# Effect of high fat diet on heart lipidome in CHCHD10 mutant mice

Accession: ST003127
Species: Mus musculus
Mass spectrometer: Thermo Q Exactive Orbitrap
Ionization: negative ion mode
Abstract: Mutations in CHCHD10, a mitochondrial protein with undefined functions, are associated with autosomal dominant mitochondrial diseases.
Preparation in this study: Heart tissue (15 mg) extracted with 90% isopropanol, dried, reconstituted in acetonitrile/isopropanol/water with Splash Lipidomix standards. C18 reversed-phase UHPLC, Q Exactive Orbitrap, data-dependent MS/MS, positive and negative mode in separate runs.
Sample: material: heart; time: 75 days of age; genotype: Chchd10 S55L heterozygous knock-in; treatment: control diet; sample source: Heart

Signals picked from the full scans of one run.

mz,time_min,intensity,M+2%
754.6935,23.11,6.1e4,-
1242.9049,23.11,4.4e4,-
722.6666,23.13,1.3e5,-
1387.9682,23.13,4.2e4,-
1466.0050,23.15,4.8e5,-
1413.9827,23.15,1.5e5,-
1530.0359,23.15,1.1e5,-
680.6556,23.15,1.1e5,-
1409.9859,23.17,2.9e5,-
1459.9989,23.17,1.8e5,73
1100.8259,23.17,7.4e4,-
1536.9677,23.17,6.6e4,-
959.9370,23.17,4.8e4,-
1375.9635,23.19,3.9e5,35
843.8540,23.19,1.4e5,31
1453.8173,23.19,7.4e4,-
1492.0306,23.19,7.3e4,-
1436.0018,23.21,2.5e5,-
794.7239,23.21,4.3e4,-
1486.0121,23.23,1.0e5,-
1076.8266,23.25,9.4e4,-
297.2434,23.25,5.0e4,-
768.7091,23.26,8.9e4,22
724.6828,23.26,7.3e4,-
1389.9788,23.26,5.3e4,-
1489.0272,23.26,4.9e4,-
1226.9101,23.28,9.0e4,49
915.9120,23.28,5.0e4,-
1506.0360,23.30,3.9e5,-
1442.0110,23.30,2.1e5,40
1469.0308,23.30,1.6e5,-
1463.0180,23.30,8.7e4,-
339.2000,23.32,5.8e5,-
1415.9962,23.32,1.3e5,-
1413.0061,23.32,8.5e4,-
1488.0251,23.32,6.9e4,-
1538.9870,23.32,4.9e4,-
1532.0509,23.32,4.4e4,-
1052.8273,23.34,1.7e5,-
602.8919,23.34,1.1e5,34
635.8825,23.34,9.9e4,23
1439.0218,23.36,1.4e5,-
881.4770,23.36,8.5e4,-
633.8857,23.38,9.9e4,-
340.2035,23.40,1.2e5,-
885.9016,23.40,1.1e5,-
1378.9827,23.40,7.3e4,-
1494.0424,23.40,6.6e4,-
601.8959,23.40,6.1e4,-
1414.0214,23.40,5.5e4,-
782.7248,23.40,4.5e4,-
1483.0417,23.42,5.0e5,-
1465.9704,23.48,3.2e5,-
1508.0534,23.48,1.5e5,-
1418.0124,23.48,1.0e5,40
1445.0298,23.48,5.4e4,-
600.8967,23.48,4.9e4,-
632.8867,23.50,8.4e4,-
313.1650,23.52,4.5e4,-
1054.8429,23.54,9.0e4,23
796.7407,23.54,7.2e4,-
752.7145,23.56,7.3e4,-
1433.0266,23.58,3.3e5,12
862.6856,23.58,1.5e5,25
297.1532,23.60,2.6e5,-
312.1724,23.60,1.6e5,-
1080.8587,23.60,6.1e4,31
848.7726,23.60,5.5e4,-
1459.0464,23.62,4.4e5,-
927.9491,23.62,6.8e4,27
1485.0607,23.64,1.2e5,-
874.7883,23.64,7.8e4,-
1510.0691,23.64,6.4e4,37
909.5092,23.64,5.1e4,-
248.9220,23.71,4.2e4,-
298.1567,23.77,4.6e4,-
1461.0636,23.79,1.1e5,-
969.9962,23.85,5.2e4,30
1486.0732,23.85,4.8e4,36
780.7462,23.85,4.3e4,-
1418.1055,23.87,7.5e4,50
876.8041,23.89,7.7e4,-
928.8359,23.89,5.9e4,-
902.8199,23.91,1.1e5,-
919.8097,23.91,4.2e4,-
930.8515,24.15,1.3e5,-
956.8670,24.15,6.9e4,-
1486.1660,24.17,2.1e5,60
904.8357,24.17,9.2e4,26
735.0449,24.21,1.0e5,42
830.5934,24.23,3.6e5,-
766.5404,24.23,2.2e5,19
832.6078,24.23,1.9e5,-
742.5407,24.23,1.6e5,-
790.5402,24.23,1.6e5,-
804.5777,24.23,7.0e4,-
855.5960,24.23,6.1e4,-
847.5838,24.23,5.8e4,-
734.0485,24.23,5.6e4,-
856.6069,24.23,5.5e4,-
